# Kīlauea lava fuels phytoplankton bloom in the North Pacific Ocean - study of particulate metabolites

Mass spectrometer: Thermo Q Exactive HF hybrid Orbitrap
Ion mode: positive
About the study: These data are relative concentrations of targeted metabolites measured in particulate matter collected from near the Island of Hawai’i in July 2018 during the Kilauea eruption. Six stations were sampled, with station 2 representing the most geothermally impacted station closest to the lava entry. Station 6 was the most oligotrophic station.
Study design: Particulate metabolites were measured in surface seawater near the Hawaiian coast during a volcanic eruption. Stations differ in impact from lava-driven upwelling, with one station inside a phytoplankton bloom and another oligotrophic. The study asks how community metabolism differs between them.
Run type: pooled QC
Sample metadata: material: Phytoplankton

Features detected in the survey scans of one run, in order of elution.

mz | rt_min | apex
95.0443 | 10.91 | 2.7e5
98.5125 | 10.92 | 5.0e5
92.0374 | 10.92 | 3.3e5
101.9797 | 10.92 | 9.3e4
99.0142 | 10.92 | 4.3e4
139.1039 | 10.92 | 3.3e4
232.1696 | 10.93 | 6.5e4
90.0089 | 10.93 | 3.4e4
114.0916 | 10.94 | 4.0e5
307.9111 | 10.94 | 1.2e5
91.0548 | 10.96 | 6.1e5
190.0499 | 10.96 | 2.7e5
205.0861 | 10.96 | 2.1e5
358.2014 | 10.96 | 2.0e5
397.0960 | 10.96 | 4.8e4
438.3791 | 10.96 | 3.5e4
335.1255 | 10.97 | 2.3e5
343.0967 | 10.97 | 5.8e4
121.0287 | 10.97 | 5.6e4
330.1700 | 10.97 | 3.8e4
95.0496 | 10.98 | 1.3e5
110.0809 | 10.98 | 3.3e4
111.0237 | 10.98 | 3.1e4
98.5125 | 11.00 | 5.9e5
105.0451 | 11.00 | 9.8e4
102.0917 | 11.00 | 1.1e5
394.3531 | 11.00 | 6.1e4
126.5422 | 11.00 | 5.8e4
112.0375 | 11.00 | 3.6e4
160.0306 | 11.00 | 3.0e4
95.0443 | 11.01 | 3.2e5
554.2566 | 11.01 | 6.1e4
350.3266 | 11.01 | 5.8e4
355.2819 | 11.01 | 4.9e4
377.3261 | 11.01 | 3.1e4
519.2196 | 11.02 | 6.5e4
107.0607 | 11.02 | 3.4e4
101.9799 | 11.03 | 1.1e5
304.6904 | 11.06 | 3.5e4
343.7718 | 11.06 | 3.2e4
92.5228 | 11.06 | 3.1e4
330.3367 | 11.06 | 1.4e5
264.9644 | 11.07 | 3.4e4
202.0035 | 11.08 | 8.0e4
102.3010 | 11.08 | 4.1e4
144.5322 | 11.08 | 3.1e4
95.0443 | 11.09 | 3.0e5
110.0808 | 11.09 | 5.7e4
133.5301 | 11.09 | 3.6e4
185.9646 | 11.09 | 3.5e4
101.9800 | 11.10 | 2.3e5
122.4761 | 11.10 | 1.4e5
144.8903 | 11.10 | 1.4e5
102.0874 | 11.10 | 1.3e5
109.9599 | 11.10 | 1.1e5
138.9318 | 11.10 | 9.2e4
213.9256 | 11.10 | 8.5e4
122.6172 | 11.10 | 8.2e4
145.0722 | 11.10 | 8.1e4
146.8868 | 11.10 | 6.1e4
166.8993 | 11.10 | 5.6e4
90.0090 | 11.10 | 4.7e4
154.8891 | 11.10 | 4.4e4
118.0191 | 11.10 | 3.4e4
167.1242 | 11.10 | 3.3e4
99.0140 | 11.10 | 3.9e4
110.0821 | 11.11 | 5.4e4
214.2567 | 11.11 | 4.8e4
139.1054 | 11.11 | 4.2e4
254.9863 | 11.11 | 3.3e4
276.9333 | 11.11 | 3.2e4
147.0755 | 11.11 | 3.0e4
103.0343 | 11.12 | 4.2e4
400.7709 | 11.14 | 3.6e4
143.0604 | 11.15 | 2.9e5
198.9651 | 11.15 | 3.3e4
99.0140 | 11.16 | 4.3e4
233.9667 | 11.16 | 3.0e4
95.0496 | 11.17 | 1.2e5
130.5334 | 11.18 | 4.6e5
94.0656 | 11.18 | 1.8e5
90.0088 | 11.18 | 4.1e4
185.9646 | 11.18 | 3.1e4
95.0443 | 11.19 | 3.1e5
132.0352 | 11.19 | 6.2e4
335.8598 | 11.19 | 4.5e4
149.0597 | 11.20 | 3.2e4
105.0451 | 11.21 | 1.1e5
134.0965 | 11.21 | 4.0e4
127.0755 | 11.21 | 3.4e4
339.8542 | 11.21 | 3.0e4
102.3011 | 11.22 | 4.0e4
95.0496 | 11.22 | 1.3e5
196.0066 | 11.22 | 3.5e4
113.5177 | 11.22 | 3.4e4
102.0913 | 11.23 | 1.4e5
111.0237 | 11.24 | 4.5e4
112.5200 | 11.24 | 3.1e4
146.5186 | 11.25 | 4.8e4
299.2580 | 11.25 | 7.9e4
337.8570 | 11.25 | 4.9e4
183.0337 | 11.25 | 3.8e4
716.0247 | 11.26 | 4.0e4
102.0881 | 11.27 | 1.6e5
145.0731 | 11.27 | 1.0e5
122.6183 | 11.27 | 9.6e4
139.1037 | 11.27 | 6.6e4
166.8992 | 11.27 | 3.7e4
359.7445 | 11.27 | 3.6e4
155.0914 | 11.27 | 3.0e4
110.0810 | 11.28 | 6.4e4
214.2546 | 11.28 | 6.1e4
147.0749 | 11.28 | 4.1e4
167.1273 | 11.28 | 3.9e4
101.9809 | 11.28 | 1.3e5
122.4772 | 11.28 | 7.9e4
144.8919 | 11.28 | 7.4e4
109.9607 | 11.28 | 5.6e4
138.9329 | 11.28 | 5.1e4
211.9885 | 11.28 | 3.4e4
167.1257 | 11.29 | 4.8e4
147.0732 | 11.29 | 4.6e4
195.0316 | 11.29 | 5.6e4
213.9230 | 11.29 | 5.5e4
143.0485 | 11.29 | 3.3e4
199.0081 | 11.30 | 3.4e4
314.1465 | 11.31 | 3.2e4
102.0916 | 11.32 | 1.0e5
151.0052 | 11.32 | 3.9e4
160.0305 | 11.32 | 3.6e4
130.0081 | 11.33 | 9.9e4
452.3945 | 11.33 | 7.7e4
175.9131 | 11.33 | 5.9e4
457.3500 | 11.33 | 3.6e4
442.7569 | 11.34 | 3.2e4
144.5321 | 11.35 | 3.2e4
720.0186 | 11.35 | 3.1e4
408.3683 | 11.36 | 1.3e5
413.3235 | 11.36 | 5.6e4
214.0035 | 11.36 | 3.8e4
90.0088 | 11.36 | 3.6e4
306.2904 | 11.36 | 3.1e4
391.3417 | 11.37 | 8.6e4
129.0404 | 11.37 | 5.8e4
146.8863 | 11.37 | 3.2e4
364.3423 | 11.38 | 8.2e4
281.2951 | 11.38 | 3.6e4
369.2978 | 11.39 | 8.0e4
383.8389 | 11.40 | 3.1e4
95.0443 | 11.41 | 2.8e5
102.0917 | 11.41 | 1.1e5
343.7719 | 11.41 | 3.2e4
308.7625 | 11.41 | 3.2e4
90.5264 | 11.43 | 4.0e5
392.8304 | 11.43 | 3.4e4
167.1255 | 11.43 | 3.3e4
327.3369 | 11.44 | 3.5e4
124.5437 | 11.45 | 4.1e5
90.0089 | 11.45 | 4.3e4
132.0352 | 11.46 | 5.0e4
99.0141 | 11.46 | 3.4e4
304.6905 | 11.47 | 4.3e4
101.7685 | 11.47 | 4.1e4
129.5550 | 11.47 | 8.6e4
369.1252 | 11.47 | 4.3e4
98.5125 | 11.48 | 5.1e5
200.9724 | 11.48 | 3.1e4
112.0375 | 11.48 | 3.1e4
230.2479 | 11.49 | 3.1e4
105.0451 | 11.50 | 1.1e5
246.6592 | 11.51 | 2.2e5
226.1458 | 11.51 | 1.0e5
331.2844 | 11.51 | 1.6e5
313.2737 | 11.51 | 7.9e4
415.2368 | 11.51 | 6.3e4
92.0374 | 11.52 | 3.5e5
130.5334 | 11.53 | 4.4e5
466.4105 | 11.53 | 3.7e4
326.8402 | 11.54 | 1.2e5
102.0880 | 11.54 | 8.1e4
449.3838 | 11.54 | 4.1e4
196.0066 | 11.54 | 3.9e4
110.0806 | 11.54 | 3.5e4
102.0916 | 11.61 | 1.0e5
132.0349 | 11.61 | 7.7e4
448.2905 | 11.61 | 3.1e4
122.6196 | 11.61 | 3.0e4
141.0910 | 11.61 | 3.0e4
95.0496 | 11.62 | 1.2e5
102.0911 | 11.63 | 1.0e5
132.0353 | 11.64 | 9.5e4
417.7032 | 11.64 | 3.6e4
324.3261 | 11.64 | 6.8e4
342.3368 | 11.64 | 3.6e4
111.0808 | 11.65 | 3.6e4
214.0035 | 11.66 | 3.2e4
95.0443 | 11.67 | 3.1e5
101.9801 | 11.69 | 1.4e5
144.8904 | 11.69 | 9.7e4
122.4760 | 11.69 | 9.0e4
145.0730 | 11.69 | 9.0e4
122.6180 | 11.69 | 8.3e4
110.0803 | 11.69 | 8.1e4
138.9318 | 11.69 | 5.3e4
146.8868 | 11.69 | 4.0e4
190.9828 | 11.69 | 4.0e4
166.8994 | 11.69 | 3.5e4
342.8127 | 11.70 | 7.7e4
277.1798 | 11.71 | 3.1e4
256.2636 | 11.72 | 2.8e5
143.5621 | 11.72 | 4.8e4
284.2947 | 11.72 | 4.0e4
102.0917 | 11.73 | 1.3e5
194.0216 | 11.74 | 5.3e5
170.4693 | 11.74 | 4.4e5
226.0121 | 11.74 | 3.4e5
178.9908 | 11.74 | 2.9e5
227.9828 | 11.74 | 2.9e5
166.9907 | 11.74 | 2.7e5
131.0352 | 11.74 | 2.6e5
133.5301 | 11.74 | 2.3e5
323.8835 | 11.74 | 2.3e5
195.0200 | 11.74 | 2.1e5
325.8805 | 11.74 | 2.0e5
133.0333 | 11.74 | 1.6e5
354.9323 | 11.74 | 1.4e5
102.0882 | 11.74 | 1.3e5
129.5357 | 11.74 | 1.2e5
179.0142 | 11.74 | 9.7e4
211.0040 | 11.74 | 7.1e4
130.0350 | 11.74 | 7.1e4
237.0200 | 11.74 | 6.5e4
200.9723 | 11.74 | 5.8e4
99.0131 | 11.74 | 5.3e4
225.9595 | 11.74 | 5.2e4
221.9938 | 11.74 | 3.8e4
230.9155 | 11.74 | 3.3e4
145.4341 | 11.74 | 3.1e4
207.0176 | 11.75 | 6.4e5
108.0232 | 11.75 | 6.3e5
141.9586 | 11.75 | 6.2e5
165.9829 | 11.75 | 6.2e5
217.9795 | 11.75 | 5.9e5
111.5222 | 11.75 | 5.3e5
185.9647 | 11.75 | 5.2e5
180.0219 | 11.75 | 5.1e5
104.0307 | 11.75 | 5.1e5
132.0353 | 11.75 | 4.8e5
163.9908 | 11.75 | 4.7e5
103.9559 | 11.75 | 4.2e5
254.9862 | 11.75 | 4.2e5
155.9873 | 11.75 | 4.2e5
109.5243 | 11.75 | 3.9e5
150.9959 | 11.75 | 3.9e5
113.0170 | 11.75 | 3.6e5
131.9298 | 11.75 | 3.4e5
111.5193 | 11.75 | 3.2e5
111.9686 | 11.75 | 3.2e5
181.9882 | 11.75 | 3.1e5
117.0281 | 11.75 | 3.0e5
212.9860 | 11.75 | 3.0e5
186.9809 | 11.75 | 2.7e5
111.9847 | 11.75 | 2.7e5
149.9880 | 11.75 | 2.7e5
226.9912 | 11.75 | 2.4e5
90.5074 | 11.75 | 2.3e5
112.5201 | 11.75 | 2.2e5
171.9594 | 11.75 | 2.2e5
209.0131 | 11.75 | 2.2e5
293.9997 | 11.75 | 2.1e5
97.5148 | 11.75 | 2.1e5
192.0223 | 11.75 | 2.0e5
115.9643 | 11.75 | 1.9e5
339.8555 | 11.75 | 1.8e5
219.9757 | 11.75 | 1.8e5
125.0381 | 11.75 | 1.7e5
140.9514 | 11.75 | 1.5e5
113.5176 | 11.75 | 1.4e5
145.0738 | 11.75 | 1.4e5
167.9819 | 11.75 | 1.3e5
126.9720 | 11.75 | 1.2e5
124.9565 | 11.75 | 1.0e5
98.0140 | 11.75 | 9.3e4
224.9881 | 11.75 | 9.1e4
168.9985 | 11.75 | 9.1e4
282.8571 | 11.75 | 8.8e4
184.9330 | 11.75 | 7.5e4
327.8778 | 11.75 | 6.7e4
147.0739 | 11.75 | 6.5e4
127.9670 | 11.75 | 5.4e4
241.0018 | 11.75 | 5.2e4
189.9592 | 11.75 | 5.1e4
284.8538 | 11.75 | 4.7e4
144.5323 | 11.75 | 3.6e4
448.2903 | 11.76 | 3.7e4
195.1016 | 11.76 | 3.0e4
524.4526 | 11.77 | 7.1e4
251.0469 | 11.77 | 5.9e4
260.1133 | 11.77 | 3.1e4
481.2347 | 11.78 | 6.8e4
507.4259 | 11.78 | 4.9e4
476.2795 | 11.79 | 3.7e5
441.2422 | 11.79 | 2.0e5
504.3107 | 11.79 | 6.2e4
459.2526 | 11.79 | 5.0e4
115.0590 | 11.81 | 4.0e4
146.8863 | 11.81 | 3.7e4
102.0916 | 11.82 | 1.1e5
213.9245 | 11.82 | 4.9e4
214.2523 | 11.82 | 4.1e4
358.3680 | 11.87 | 5.7e4
155.1067 | 11.89 | 3.4e4
99.0142 | 11.89 | 3.4e4
185.9647 | 11.89 | 3.3e4
143.5622 | 11.90 | 5.3e4
448.3636 | 11.90 | 3.6e4
403.3056 | 11.91 | 2.2e5
409.3137 | 11.91 | 4.0e4
171.1380 | 11.92 | 3.2e5
132.0352 | 11.92 | 8.3e4
304.3847 | 11.92 | 7.6e4
322.3998 | 11.92 | 5.4e4
226.9912 | 11.92 | 4.7e4
324.3974 | 11.92 | 4.2e4
146.0205 | 11.92 | 3.9e4
492.8166 | 11.92 | 3.5e4
229.4344 | 11.92 | 3.3e4
107.0858 | 11.92 | 3.1e4
170.4693 | 11.93 | 1.2e5
340.3210 | 11.93 | 9.4e4
287.3968 | 11.93 | 8.6e4
302.8861 | 11.93 | 8.0e4
190.9829 | 11.93 | 7.6e4
345.8605 | 11.93 | 5.1e4
249.9388 | 11.93 | 5.1e4
95.0444 | 11.94 | 3.6e5
102.3011 | 11.94 | 3.1e4
282.2791 | 11.95 | 2.4e5
94.0656 | 11.95 | 1.9e5
197.9928 | 11.95 | 5.1e4
101.9808 | 11.96 | 7.5e4
110.5222 | 11.97 | 5.4e5
147.0733 | 11.98 | 3.3e4
531.8440 | 11.99 | 4.6e4
264.9644 | 11.99 | 4.2e4
275.8890 | 11.99 | 3.2e4
214.0034 | 11.99 | 3.1e4
303.8837 | 12.00 | 4.5e5
535.8386 | 12.00 | 2.8e5
494.8119 | 12.00 | 2.3e5
228.9331 | 12.00 | 2.1e5
270.9100 | 12.00 | 1.2e5
105.0451 | 12.00 | 1.1e5
533.8433 | 12.00 | 6.3e4
227.9354 | 12.00 | 5.3e4
541.7941 | 12.00 | 4.7e4
212.4461 | 12.00 | 4.3e4
324.3972 | 12.00 | 3.8e4
301.8870 | 12.00 | 3.7e4
611.7383 | 12.00 | 3.3e4
512.8224 | 12.00 | 3.3e4
582.4937 | 12.00 | 5.3e4
214.2518 | 12.00 | 3.7e4
98.5125 | 12.01 | 3.4e5
218.9366 | 12.05 | 5.9e4
145.0754 | 12.05 | 5.5e4
122.6196 | 12.05 | 5.0e4
214.2555 | 12.05 | 4.2e4
90.5264 | 12.06 | 3.4e5
132.0352 | 12.07 | 5.2e4
105.0451 | 12.07 | 1.2e5
144.8919 | 12.07 | 4.7e4
139.1052 | 12.07 | 3.0e4
151.1118 | 12.08 | 3.1e4
122.4762 | 12.09 | 6.9e4
213.9256 | 12.09 | 5.1e4
109.9600 | 12.09 | 4.1e4
146.8867 | 12.09 | 3.5e4
110.5222 | 12.13 | 5.4e5
359.3158 | 12.13 | 2.3e5
443.2681 | 12.13 | 7.0e4
267.2683 | 12.13 | 3.5e4
95.0860 | 12.13 | 3.5e4
488.2393 | 12.13 | 3.1e4
98.5125 | 12.14 | 3.5e5
260.6749 | 12.14 | 2.7e5
240.1614 | 12.14 | 1.6e5
341.3053 | 12.14 | 1.1e5
486.2429 | 12.14 | 3.8e4
232.1727 | 12.14 | 3.4e4
381.2977 | 12.14 | 3.3e4
376.3421 | 12.14 | 3.1e4
95.0496 | 12.14 | 8.3e4
95.0443 | 12.15 | 3.6e5
102.0877 | 12.15 | 7.8e4
291.9333 | 12.15 | 5.3e4
144.8901 | 12.16 | 9.1e4
145.0728 | 12.16 | 6.0e4
146.8866 | 12.16 | 4.1e4
214.2525 | 12.16 | 4.1e4
